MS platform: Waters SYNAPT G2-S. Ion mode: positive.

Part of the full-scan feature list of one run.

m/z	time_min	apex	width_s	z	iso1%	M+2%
787.5884	1.00	9.5e2	29	-	-	-
752.2406	1.00	8.3e2	36	-	-	-
846.6968	1.00	8.2e2	29	-	-	-
241.2706	1.00	5.1e2	20	-	-	-
365.2768	1.00	4.6e2	44	-	-	-
176.1074	1.00	4.2e2	44	-	-	-
429.2966	1.00	4.2e2	20	-	-	-
840.6520	1.00	4.0e2	32	-	-	-
468.5801	1.00	3.5e2	44	-	-	-
665.4235	1.06	5.9e2	20	-	-	-
311.2362	1.26	7.1e3	21	-	-	-
221.0817	1.26	4.7e3	22	-	-	-
133.0650	1.26	3.6e3	22	-	-	-
316.3204	1.41	8.5e3	17	-	-	-
268.1439	1.41	5.7e3	21	-	-	-
699.4064	1.41	4.1e3	39	-	-	-
827.5094	1.49	7.4e3	16	-	-	-
271.2055	1.49	3.0e3	26	-	-	-
722.5042	1.55	6.0e3	16	-	-	-
458.3608	1.55	4.8e3	17	-	-	-
240.2320	1.62	8.6e3	25	-	-	-
744.5503	1.76	5.8e3	26	-	-	-
730.5346	1.85	9.0e3	17	1	44	-
733.5549	1.85	6.2e3	14	1	72	-
393.2083	1.91	8.5e3	38	-	-	-
349.1829	1.91	7.9e3	33	-	-	-
305.1563	1.91	7.7e3	30	-	-	-
106.0288	1.91	3.6e3	33	-	-	-
137.0647	1.91	3.5e3	42	-	-	-
325.2114	1.91	1.7e3	54	-	-	-
124.0246	1.91	1.6e3	59	-	-	-
353.2469	1.99	8.5e3	30	-	-	-
733.5443	1.99	1.5e3	35	-	-	-
722.5067	2.05	2.7e3	42	-	-	-
513.2967	2.11	3.7e3	30	-	-	-
770.5071	2.11	2.1e3	21	-	-	-
122.0237	2.20	4.1e3	30	-	-	-
702.2984	2.20	2.9e3	21	-	-	-
701.4081	2.20	2.6e3	17	-	-	-
357.1585	2.20	2.2e3	33	-	-	-
781.1454	2.20	1.8e3	38	-	-	-
359.1747	2.20	1.6e3	30	-	-	-
749.5387	2.20	1.6e3	26	-	-	-
343.1953	2.20	1.6e3	30	-	-	-
435.2054	2.20	1.6e3	71	-	-	-
388.2371	2.20	1.3e3	30	-	-	-
105.9540	2.20	1.3e3	63	-	-	-
388.2521	2.26	4.8e3	38	-	-	-
232.0829	2.26	4.6e3	42	-	-	-
631.3141	2.26	3.3e3	12	-	-	-
329.2086	2.26	3.1e3	35	-	-	-
435.3137	2.26	2.9e3	30	-	-	-
357.2611	2.26	2.9e3	25	-	-	-
453.1666	2.26	2.0e3	21	-	-	-
849.5548	2.26	1.9e3	55	-	-	-
475.2996	2.26	1.8e3	35	-	-	-
831.4915	2.26	1.8e3	17	-	-	-
849.5026	2.26	1.8e3	25	-	-	-
195.1217	2.26	1.6e3	42	-	-	-
399.2451	2.26	1.6e3	17	-	-	-
381.1580	2.26	1.5e3	30	-	-	-
181.1698	2.26	1.2e3	21	-	-	-
739.4576	2.26	1.2e3	26	-	-	-
717.3638	2.34	6.9e3	17	-	-	-
642.3585	2.34	4.8e3	38	1	33	-
761.3900	2.34	4.2e3	21	-	-	-
696.4351	2.34	3.7e3	21	-	-	-
194.1540	2.34	3.7e3	182	-	-	-
445.3120	2.34	3.3e3	35	-	-	-
458.4705	2.34	2.7e3	283	-	-	-
154.0502	2.34	2.4e3	21	-	-	-
316.2114	2.34	2.3e3	30	-	-	-
489.3365	2.34	2.1e3	21	-	-	-
683.4182	2.34	2.0e3	30	-	-	-
607.3823	2.34	1.9e3	35	-	-	-
237.1341	2.34	1.9e3	59	-	-	-
740.4620	2.34	1.8e3	21	-	-	-
485.3547	2.34	1.8e3	21	-	-	-
119.0355	2.34	1.5e3	17	-	-	-
444.3815	2.34	1.5e3	26	-	-	-
538.1626	2.34	1.4e3	30	-	-	-
677.1851	2.34	1.4e3	17	-	-	-
299.0988	2.34	1.4e3	25	-	-	-
295.1942	2.34	1.4e3	30	-	-	-
631.1121	2.34	1.1e3	30	-	-	-
704.5132	2.40	6.7e3	37	-	-	-
813.4962	2.40	3.8e3	21	1	46	-
726.4458	2.40	2.8e3	37	-	-	-
434.2340	2.40	2.5e3	33	-	-	-
785.4511	2.40	2.5e3	51	-	-	-
726.0964	2.40	2.2e3	21	-	-	-
577.3895	2.40	2.2e3	17	-	-	-
834.2368	2.48	6.2e3	59	-	-	-
284.1138	2.48	4.3e3	43	-	-	-
303.1082	2.48	3.8e3	51	-	-	-
405.1577	2.48	3.3e3	33	-	-	-
705.1282	2.48	2.7e3	46	1	65	51
389.1845	2.48	2.5e3	30	-	-	-
826.5336	2.48	2.5e3	47	-	-	-
780.1478	2.48	2.2e3	51	-	-	-
472.3424	2.48	2.0e3	64	-	-	-
825.5593	2.48	1.8e3	43	-	-	-
688.1976	2.48	1.6e3	232	-	-	-
446.3972	2.48	1.4e3	26	-	-	-
323.1952	2.48	1.4e3	35	-	-	-
816.4946	2.48	1.3e3	26	-	-	-
837.6007	2.48	1.3e3	26	-	-	-
139.0979	2.55	4.4e3	35	-	-	-
248.1503	2.55	4.3e3	42	-	-	-
266.1608	2.55	2.2e3	51	-	-	-
847.5225	2.55	2.0e3	25	-	-	-
790.5522	2.55	1.9e3	38	-	-	-
321.2092	2.55	1.6e3	33	-	-	-
537.1636	2.55	1.6e3	177	-	-	-
230.1400	2.55	1.5e3	47	-	-	-
341.1835	2.55	1.4e3	30	-	-	-
825.1833	2.55	1.4e3	16	-	-	-
428.3715	2.61	6.1e3	33	-	-	-
640.3433	2.61	3.3e3	26	-	-	-
450.3537	2.61	2.9e3	21	-	-	-
613.1812	2.61	2.2e3	160	1	43	-
322.2117	2.61	1.6e3	30	-	-	-
445.2909	2.61	1.3e3	71	-	-	-
126.0221	2.69	9.0e3	25	-	-	-
632.4027	2.69	7.9e3	21	1	37	-
484.2474	2.69	7.4e3	21	-	-	-
502.2580	2.69	6.6e3	21	-	-	-
612.3056	2.69	6.2e3	30	1	28	-
183.1167	2.69	5.7e3	21	-	-	-
420.2190	2.69	5.4e3	21	-	-	-
395.2545	2.69	5.4e3	17	-	-	-
199.1481	2.69	5.4e3	21	-	-	-
352.1569	2.69	5.4e3	21	-	-	-
208.0636	2.69	5.1e3	21	-	-	-
411.2280	2.69	4.8e3	17	-	-	-
293.2255	2.69	4.6e3	21	-	-	-
211.1478	2.69	4.6e3	21	-	-	-
295.2043	2.69	4.5e3	21	-	-	-
354.1726	2.69	4.4e3	26	-	-	-
225.1636	2.69	4.3e3	21	-	-	-
141.0700	2.69	4.3e3	21	-	-	-
179.0851	2.69	4.2e3	21	-	-	-
213.1634	2.69	4.1e3	17	-	-	-
128.0623	2.69	4.1e3	21	-	-	-
153.0680	2.69	3.9e3	17	-	-	-
223.1479	2.69	3.9e3	25	-	-	-
157.1013	2.69	3.9e3	26	-	-	-
155.0854	2.69	3.7e3	17	-	-	-
561.2633	2.69	3.7e3	42	1	38	-
185.1323	2.69	3.5e3	21	-	-	-
227.1797	2.69	3.4e3	26	-	-	-
165.0698	2.69	3.3e3	21	-	-	-
171.1163	2.69	3.2e3	21	-	-	-
159.1167	2.69	3.2e3	25	-	-	-
241.1947	2.69	3.2e3	17	-	-	-
197.1316	2.69	3.1e3	21	-	-	-
237.1628	2.69	3.0e3	30	-	-	-
368.1887	2.69	3.0e3	33	-	-	-
229.1581	2.69	2.9e3	21	-	-	-
142.0773	2.69	2.8e3	22	-	-	-
152.0617	2.69	2.7e3	17	-	-	-
598.3318	2.69	2.7e3	17	-	-	-
309.2569	2.69	2.6e3	17	-	-	-
516.2972	2.69	2.6e3	33	-	-	-
178.0769	2.69	2.6e3	21	-	-	-
277.1930	2.69	2.5e3	26	-	-	-
181.1006	2.69	2.5e3	22	-	-	-
143.0851	2.69	2.5e3	17	-	-	-
241.1586	2.69	2.5e3	21	-	-	-
500.2193	2.69	2.5e3	30	-	-	-
194.1089	2.69	2.5e3	22	-	-	-
463.3039	2.69	2.4e3	30	-	-	-
790.5388	2.69	2.4e3	38	1	76	-
500.2924	2.69	2.2e3	25	-	-	-
603.3645	2.69	2.1e3	26	-	-	-
145.1009	2.69	2.0e3	26	-	-	-
239.1785	2.69	2.0e3	21	-	-	-
532.3026	2.69	1.9e3	21	-	-	-
253.1943	2.69	1.9e3	56	-	-	-
408.2193	2.69	1.9e3	17	-	-	-
572.3711	2.69	1.8e3	56	-	-	-
767.5371	2.69	1.6e3	30	-	-	-
366.1720	2.75	3.2e3	17	-	-	-
703.5715	2.75	3.2e3	17	-	-	-
398.3244	2.75	3.1e3	21	-	-	-
218.1386	2.75	2.6e3	26	-	-	-
462.2336	2.75	1.7e3	33	-	-	-
580.3217	2.75	1.6e3	17	-	-	-
794.5609	2.75	1.5e3	51	-	-	-
795.5105	2.83	5.8e3	21	-	-	-
552.2773	2.83	4.1e3	17	-	-	-
823.5498	2.83	3.5e3	21	-	-	-
654.2981	2.83	3.2e3	26	-	-	-
823.5244	2.83	2.5e3	43	-	-	-
466.2880	2.83	1.4e3	30	-	-	-
762.5041	2.83	1.0e3	17	-	-	-
666.1404	2.90	4.0e3	76	-	-	-
650.1668	2.90	3.7e3	101	-	-	-
802.4745	2.90	2.7e3	59	-	-	-
143.0302	2.90	2.6e3	21	-	-	-
596.3312	2.90	2.2e3	52	-	-	-
193.1071	2.90	2.2e3	21	-	-	-
159.0078	2.90	2.1e3	21	-	-	-
628.1760	2.90	1.9e3	110	-	-	-
701.4034	2.90	1.9e3	37	-	-	-
560.2369	2.90	1.7e3	59	-	-	-
587.2868	2.90	1.6e3	25	-	-	-
767.0902	2.90	1.5e3	50	-	-	-
630.1712	2.90	1.3e3	30	-	-	-
522.2824	2.90	1.2e3	21	-	-	-
370.2942	2.90	1.1e3	21	-	-	-
150.1127	2.98	6.4e3	16	-	-	-
169.1335	2.98	4.5e3	47	-	-	-
693.1601	2.98	3.1e3	50	1	35	-
668.1377	2.98	2.4e3	59	-	-	-
677.1842	2.98	1.8e3	89	-	-	-
751.1160	2.98	1.4e3	76	-	-	-
752.2331	2.98	1.3e3	21	-	-	-
346.3099	2.98	1.0e3	21	-	-	-
366.1606	3.04	3.5e3	17	-	-	-
261.1296	3.04	1.8e3	30	-	-	-
551.6307	3.04	1.4e3	186	-	-	-
263.0960	3.10	2.0e3	26	-	-	-
314.1420	3.10	1.3e3	51	-	-	-
674.3421	3.10	1.2e3	30	-	-	-
477.3106	3.10	1.2e3	42	-	-	-
249.1341	3.10	1.1e3	63	-	-	-
450.2662	3.18	4.8e3	42	1	34	-
586.2898	3.18	3.7e3	35	-	-	-
552.3998	3.18	3.0e3	30	-	-	-
562.3709	3.18	2.2e3	21	-	-	-
778.2142	3.18	1.9e3	17	-	-	-
343.2952	3.18	1.2e3	68	-	-	-
147.1172	3.18	1.0e3	50	-	-	-
207.0322	3.18	8.4e2	47	-	-	-
131.0859	3.18	7.7e2	38	-	-	-
550.3265	3.24	7.3e3	33	1	37	-
548.3646	3.24	5.1e3	38	-	-	-
550.3842	3.24	3.0e3	30	1	41	-
363.2155	3.24	2.5e3	26	-	-	-
120.0810	3.24	1.2e3	64	-	-	-
266.9990	3.24	8.0e2	47	-	-	-
608.2991	3.33	8.2e3	30	-	-	-
506.3577	3.33	7.5e3	35	1	39	-
526.3266	3.33	5.7e3	33	1	32	-
567.3233	3.33	4.2e3	35	-	-	-
538.3843	3.33	2.4e3	46	-	-	-
531.2470	3.33	1.9e3	30	-	-	-
136.0396	3.33	1.3e3	26	-	-	-
294.2054	3.33	8.5e2	25	-	-	-
504.3417	3.39	7.9e3	33	1	29	-
332.2423	3.39	4.1e3	21	-	-	-
191.0226	3.39	4.0e3	17	-	-	-
131.0016	3.39	3.7e3	21	-	-	-
548.3072	3.39	3.3e3	25	-	-	-
508.3373	3.39	3.2e3	34	-	-	-
239.1049	3.39	1.8e3	38	-	-	-
415.0355	3.39	1.7e3	214	-	-	-
707.1279	3.39	1.5e3	94	-	-	-
623.4381	3.39	1.3e3	16	-	-	-
538.1622	3.39	1.3e3	110	-	-	-
233.0779	3.39	1.2e3	64	-	-	-
483.2883	3.39	1.1e3	64	-	-	-
590.1929	3.47	6.0e3	38	1	37	-
515.3129	3.47	5.3e3	35	-	-	-
440.3358	3.47	5.1e3	34	1	28	-
574.2190	3.47	4.9e3	26	1	29	-
124.9999	3.47	4.1e3	43	-	-	-
553.2397	3.47	3.9e3	54	-	-	-
508.3731	3.47	3.3e3	34	-	-	-
514.2825	3.47	2.8e3	30	-	-	-
599.4372	3.47	2.6e3	25	-	-	-
594.3053	3.47	2.0e3	30	-	-	-
139.0507	3.47	1.9e3	25	-	-	-
258.1093	3.47	1.6e3	38	-	-	-
750.5590	3.47	1.4e3	30	-	-	-
161.1327	3.47	1.3e3	71	-	-	-
129.0693	3.47	1.2e3	38	-	-	-
804.5567	3.47	8.6e2	30	-	-	-
335.2363	3.53	4.7e3	30	-	-	-
416.3353	3.53	4.4e3	38	-	-	-
670.3322	3.53	1.5e3	25	-	-	-
124.0246	3.53	1.2e3	102	-	-	-
497.2013	3.53	7.5e2	21	-	-	-
482.3582	3.59	5.0e3	30	1	24	-
414.3200	3.59	3.0e3	47	-	-	-
466.2807	3.59	1.4e3	34	-	-	-
167.0925	3.59	1.3e3	25	-	-	-
494.2561	3.59	1.2e3	55	-	-	-
149.0235	3.59	1.0e3	47	-	-	-
508.2812	3.68	3.4e3	30	1	34	-
468.3071	3.68	3.0e3	37	-	-	-
705.1294	3.68	2.4e3	106	1	70	-
522.2801	3.68	2.0e3	38	-	-	-
646.3328	3.68	1.7e3	30	-	-	-
191.0484	3.68	1.6e3	21	-	-	-
688.3434	3.68	1.5e3	30	-	-	-
357.0674	3.68	1.3e3	164	-	-	-
158.1179	3.68	1.2e3	16	-	-	-
514.3035	3.68	1.2e3	30	-	-	-
626.3652	3.68	1.2e3	21	-	-	-
342.0184	3.68	9.5e2	42	-	-	-
283.0480	3.68	8.8e2	59	-	-	-
524.3094	3.68	8.6e2	30	-	-	-
627.5320	3.74	6.9e3	30	1	36	-
564.2462	3.74	6.5e3	51	1	29	-
484.2804	3.74	5.0e3	42	-	-	-
836.5387	3.74	1.9e3	17	-	-	-
195.1152	3.74	1.9e3	43	-	-	-
178.1337	3.74	1.7e3	17	-	-	-
337.2745	3.74	1.7e3	59	-	-	-
505.3056	3.74	1.7e3	30	-	-	-
651.5328	3.74	1.5e3	59	-	-	-
412.3046	3.74	1.4e3	33	-	-	-
481.2305	3.74	1.3e3	59	-	-	-
466.2651	3.74	1.1e3	30	-	-	-
464.3118	3.82	4.4e3	33	1	31	-
540.2869	3.82	2.9e3	76	-	-	-
625.5163	3.82	2.4e3	26	-	-	-
812.5415	3.82	1.3e3	54	-	-	-
362.2758	3.82	1.0e3	33	-	-	-
340.2918	3.82	1.0e3	26	-	-	-
500.2763	3.88	4.1e3	38	-	-	-
599.5008	3.88	3.4e3	42	1	48	-
462.2968	3.88	3.2e3	68	-	-	-
388.3047	3.88	2.6e3	30	-	-	-
808.5098	3.88	2.2e3	33	-	-	-
664.3441	3.88	2.0e3	30	-	-	-
623.5010	3.88	1.9e3	35	-	-	-
558.2479	3.88	1.8e3	56	-	-	-
415.3214	3.88	1.1e3	30	-	-	-
478.2909	3.96	6.7e3	33	1	27	-
518.2616	3.96	6.0e3	33	-	-	-
504.3023	3.96	5.6e3	42	-	-	-
524.2727	3.96	4.0e3	47	-	-	-
558.2335	3.96	3.6e3	25	1	31	-
516.2476	3.96	3.3e3	38	-	-	-
114.0664	3.96	3.2e3	16	-	-	-
602.2023	3.96	2.9e3	35	-	-	-
562.2291	3.96	2.9e3	30	-	-	-
506.2626	3.96	2.8e3	25	-	-	-
586.2288	3.96	2.0e3	35	-	-	-
288.2165	3.96	1.9e3	16	-	-	-
460.2807	3.96	1.9e3	42	-	-	-
137.0583	3.96	1.7e3	33	-	-	-
516.3033	4.03	8.5e3	30	1	26	-
499.2205	4.03	8.4e3	26	1	31	-
580.2780	4.03	8.3e3	30	1	38	-
530.2028	4.03	7.3e3	21	-	-	-
485.2603	4.03	7.3e3	26	-	-	-
476.2736	4.03	6.8e3	25	-	-	-
527.0912	4.03	6.5e3	21	1	22	-
343.0442	4.03	6.1e3	26	-	-	-
548.3086	4.03	6.1e3	35	1	33	-
503.2538	4.03	6.0e3	30	-	-	-
267.0583	4.03	5.5e3	26	-	-	-
844.5224	4.03	5.4e3	25	1	57	-
820.5222	4.03	5.2e3	25	1	47	-
523.2205	4.03	5.0e3	26	-	-	-
514.2293	4.03	4.6e3	21	-	-	-
431.2758	4.03	4.4e3	21	-	-	-
305.0145	4.03	4.3e3	26	-	-	-
320.9882	4.03	3.9e3	26	-	-	-
280.0952	4.03	3.8e3	59	-	-	-
588.3391	4.03	3.6e3	33	-	-	-
726.0978	4.03	3.2e3	30	-	-	-
548.2731	4.03	3.2e3	47	-	-	-
708.1250	4.03	3.1e3	38	-	-	-
798.3132	4.03	2.9e3	21	-	-	-
289.0390	4.03	2.7e3	21	-	-	-
590.3574	4.03	2.6e3	21	-	-	-
327.0673	4.03	2.3e3	21	-	-	-
578.2000	4.03	2.3e3	38	-	-	-
556.2163	4.03	2.1e3	16	-	-	-
452.2779	4.03	2.0e3	97	-	-	-
220.1332	4.03	1.9e3	38	-	-	-
652.1671	4.03	1.8e3	38	-	-	-
828.5525	4.03	1.7e3	16	-	-	-
511.1141	4.03	1.7e3	16	-	-	-
509.2597	4.03	1.7e3	16	-	-	-
433.2310	4.03	1.6e3	17	-	-	-
457.2308	4.03	1.6e3	38	-	-	-
740.0753	4.03	1.5e3	30	-	-	-
820.2955	4.03	1.4e3	21	-	-	-
499.1505	4.03	1.4e3	21	-	-	-
687.3114	4.03	1.3e3	30	-	-	-
430.0886	4.03	1.0e3	159	-	-	-
818.5079	4.03	9.6e2	35	-	-	-
547.2196	4.09	7.2e3	30	1	34	-
487.2780	4.09	6.7e3	26	1	29	-
507.2469	4.09	6.7e3	26	-	-	-
501.2347	4.09	4.9e3	33	-	-	-
724.0987	4.09	3.7e3	35	-	-	-
556.2824	4.09	3.1e3	21	-	-	-
296.0643	4.09	2.9e3	16	-	-	-
710.1230	4.09	2.6e3	30	-	-	-
798.5411	4.09	2.5e3	21	-	-	-
576.3397	4.09	2.3e3	26	-	-	-
634.1920	4.09	2.2e3	51	-	-	-
578.3214	4.09	2.0e3	38	-	-	-
